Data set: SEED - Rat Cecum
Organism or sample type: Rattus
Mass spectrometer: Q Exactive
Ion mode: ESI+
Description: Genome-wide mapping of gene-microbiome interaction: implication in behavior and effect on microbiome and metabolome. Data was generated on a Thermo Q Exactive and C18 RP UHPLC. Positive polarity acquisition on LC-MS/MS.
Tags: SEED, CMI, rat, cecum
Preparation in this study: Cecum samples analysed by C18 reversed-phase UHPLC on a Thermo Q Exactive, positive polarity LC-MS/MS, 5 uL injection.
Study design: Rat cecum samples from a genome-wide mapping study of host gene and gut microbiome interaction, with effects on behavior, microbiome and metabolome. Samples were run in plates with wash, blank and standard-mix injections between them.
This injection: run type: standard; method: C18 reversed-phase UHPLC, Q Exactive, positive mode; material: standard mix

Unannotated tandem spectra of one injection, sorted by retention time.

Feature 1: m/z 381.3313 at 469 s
{"mz_values": [69.0708, 71.9260, 92.0572, 98.8534, 121.9487, 129.0483, 145.0432, 171.0871, 381.3306],
 "intensity_values": [3, 3, 3, 3, 3, 15, 18, 3, 100]}

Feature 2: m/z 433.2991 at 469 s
{"mz_values": [110.8793, 116.9320, 172.9933, 197.0116, 198.9916, 213.0062, 214.9850, 229.0018, 230.0038, 230.9816, 232.9969, 247.0115, 281.1040, 283.0860, 299.0786, 433.2986],
 "intensity_values": [7, 6, 9, 9, 10, 35, 53, 100, 11, 9, 14, 26, 9, 12, 7, 34]}

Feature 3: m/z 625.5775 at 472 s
{"mz_values": [153.0037, 155.0191, 171.0142, 172.0153, 391.3054],
 "intensity_values": [16, 21, 100, 5, 10]}

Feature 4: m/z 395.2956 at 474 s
{"mz_values": [64.9779, 80.9483, 149.0727, 395.2962],
 "intensity_values": [5, 5, 3, 100]}

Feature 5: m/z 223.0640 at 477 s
{"mz_values": [155.9750, 188.0029, 199.9969, 203.8788, 207.0330, 223.0641],
 "intensity_values": [7, 6, 7, 6, 11, 100]}

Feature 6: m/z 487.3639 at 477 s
{"mz_values": [77.0203, 81.0701, 83.0858, 95.0862, 109.1015, 153.0036, 155.0196, 164.8063, 171.0142, 172.0158, 239.1134, 288.9605, 300.6877, 416.3542, 469.3571],
 "intensity_values": [4, 5, 4, 5, 5, 17, 10, 4, 100, 6, 42, 5, 5, 5, 8]}

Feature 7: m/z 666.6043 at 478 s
{"mz_values": [153.0036, 155.0192, 171.0141, 172.0142, 391.3064],
 "intensity_values": [14, 24, 100, 7, 16]}

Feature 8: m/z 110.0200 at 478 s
{"mz_values": [67.0546, 72.9373, 77.9990, 87.0042, 88.0044, 90.9479, 96.0094, 97.0097],
 "intensity_values": [6, 6, 7, 100, 26, 3, 13, 15]}

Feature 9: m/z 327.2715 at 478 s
{"mz_values": [64.9776, 77.0056, 81.0702, 83.0857, 95.0160, 95.0858, 117.0368, 131.0525, 135.0469, 327.2721],
 "intensity_values": [3, 18, 4, 3, 100, 4, 36, 4, 3, 77]}

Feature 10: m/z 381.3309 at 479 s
{"mz_values": [78.1023, 97.0028, 101.0125, 129.0478, 145.0428, 222.2203, 339.4217, 363.3202, 365.2978, 381.3297],
 "intensity_values": [2, 2, 2, 12, 20, 2, 2, 8, 2, 100]}

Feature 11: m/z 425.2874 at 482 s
{"mz_values": [90.9768, 245.8885, 316.7862, 339.8235, 365.1933, 425.2878],
 "intensity_values": [3, 2, 3, 3, 5, 100]}

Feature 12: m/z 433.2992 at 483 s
{"mz_values": [80.9481, 81.9093, 90.9768, 172.9948, 173.0110, 197.0122, 213.0074, 214.9863, 218.2438, 229.0015, 230.0022, 232.9978, 247.0127, 258.2408, 267.0911, 281.1047, 283.0837, 433.3013],
 "intensity_values": [6, 5, 5, 5, 6, 12, 30, 41, 6, 100, 11, 19, 29, 6, 10, 10, 6, 27]}

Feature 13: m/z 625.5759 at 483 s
{"mz_values": [153.0034, 155.0191, 171.0141, 172.0141, 391.3059, 407.3011],
 "intensity_values": [16, 21, 100, 6, 9, 3]}

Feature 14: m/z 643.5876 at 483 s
{"mz_values": [91.0842, 153.0043, 155.0196, 158.9165, 171.0140, 209.8931, 210.0632, 299.1037, 391.3055, 489.5476, 612.7012],
 "intensity_values": [6, 15, 32, 6, 100, 6, 7, 7, 13, 7, 8]}

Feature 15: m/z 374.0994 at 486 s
{"mz_values": [73.0471, 74.0469, 75.0437, 79.0215, 91.0575, 92.0567, 93.0544, 202.0197, 277.8001, 285.0089, 286.0094, 287.0069, 288.0073, 305.0168, 357.0694, 358.0704],
 "intensity_values": [35, 5, 4, 4, 100, 13, 26, 3, 3, 4, 5, 32, 16, 4, 20, 16]}

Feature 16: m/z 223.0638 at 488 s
{"mz_values": [73.0475, 80.9477, 91.0574, 197.1383, 200.0001, 200.8260, 207.0336, 223.0639],
 "intensity_values": [3, 4, 4, 4, 4, 3, 6, 100]}

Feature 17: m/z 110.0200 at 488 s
{"mz_values": [67.0546, 72.9374, 77.9989, 87.0041, 88.0043, 96.0094, 97.0096],
 "intensity_values": [4, 5, 9, 100, 27, 11, 17]}

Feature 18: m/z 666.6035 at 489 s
{"mz_values": [153.0034, 155.0189, 171.0141, 172.0141, 391.3066, 407.3024, 643.5912],
 "intensity_values": [15, 22, 100, 6, 14, 4, 3]}

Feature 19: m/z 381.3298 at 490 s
{"mz_values": [95.0158, 129.0479, 131.0271, 145.0429, 146.0449, 147.0222, 347.2878, 363.3197, 364.3207, 365.2986, 381.3298],
 "intensity_values": [1, 18, 3, 24, 1, 2, 2, 6, 2, 3, 100]}

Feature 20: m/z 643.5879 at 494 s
{"mz_values": [54.9346, 89.0600, 153.0038, 155.0192, 171.0143, 232.0553, 391.8664, 517.9297],
 "intensity_values": [3, 6, 16, 27, 100, 5, 6, 5]}

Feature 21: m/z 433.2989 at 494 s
{"mz_values": [80.9482, 90.9769, 197.0121, 198.9910, 213.0065, 214.9860, 226.2767, 229.0012, 230.0045, 232.9968, 247.0121, 248.9896, 267.0903, 281.1053, 283.0835, 297.1006, 299.0797, 433.2950],
 "intensity_values": [19, 8, 19, 8, 30, 37, 6, 100, 8, 9, 34, 7, 9, 10, 11, 8, 8, 41]}

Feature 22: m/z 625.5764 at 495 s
{"mz_values": [153.0035, 155.0191, 171.0140, 172.0135, 391.3056],
 "intensity_values": [17, 20, 100, 8, 13]}

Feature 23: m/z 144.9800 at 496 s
{"mz_values": [62.9295, 103.9556, 121.9662, 144.9822],
 "intensity_values": [16, 15, 100, 3]}

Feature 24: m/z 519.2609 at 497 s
{"mz_values": [54.9180, 73.0471, 91.0575, 149.0453, 167.0552, 198.9046, 239.0941, 299.0610, 300.0627, 344.9780, 360.0293, 369.1716, 461.4154, 519.2609],
 "intensity_values": [2, 3, 15, 4, 19, 2, 4, 38, 4, 4, 3, 3, 2, 100]}

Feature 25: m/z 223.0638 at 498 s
{"mz_values": [73.0473, 87.0837, 91.0575, 155.9755, 161.8823, 207.9377, 209.0111, 223.0637],
 "intensity_values": [5, 3, 19, 4, 3, 4, 4, 100]}

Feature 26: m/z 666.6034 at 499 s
{"mz_values": [153.0034, 155.0191, 171.0140, 172.0141, 391.3062, 392.3092, 407.3009, 643.5853],
 "intensity_values": [13, 22, 100, 6, 18, 4, 3, 5]}

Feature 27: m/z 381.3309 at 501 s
{"mz_values": [89.9054, 126.9983, 129.0481, 145.0432, 148.8794, 183.0909, 206.1897, 363.3191, 381.3303],
 "intensity_values": [3, 3, 11, 20, 3, 3, 3, 4, 100]}

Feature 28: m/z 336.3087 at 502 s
{"mz_values": [60.9523, 64.9778, 75.0262, 80.9480, 93.0368, 95.0158, 95.0859, 117.0730, 131.0887, 149.8410, 167.7924, 177.1019, 200.9527, 268.1432, 313.2924],
 "intensity_values": [6, 100, 12, 12, 49, 9, 8, 33, 47, 6, 7, 8, 7, 7, 8]}

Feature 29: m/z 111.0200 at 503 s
{"mz_values": [70.9422, 77.9991, 87.0041, 88.0043, 89.0020, 96.0091, 97.0096, 98.0072],
 "intensity_values": [9, 6, 67, 100, 22, 12, 55, 11]}

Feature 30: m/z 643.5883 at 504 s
{"mz_values": [57.0361, 153.0035, 155.0198, 171.0141, 376.0239, 376.0749, 391.3051, 436.4760, 493.7484],
 "intensity_values": [4, 19, 21, 100, 6, 6, 7, 5, 5]}
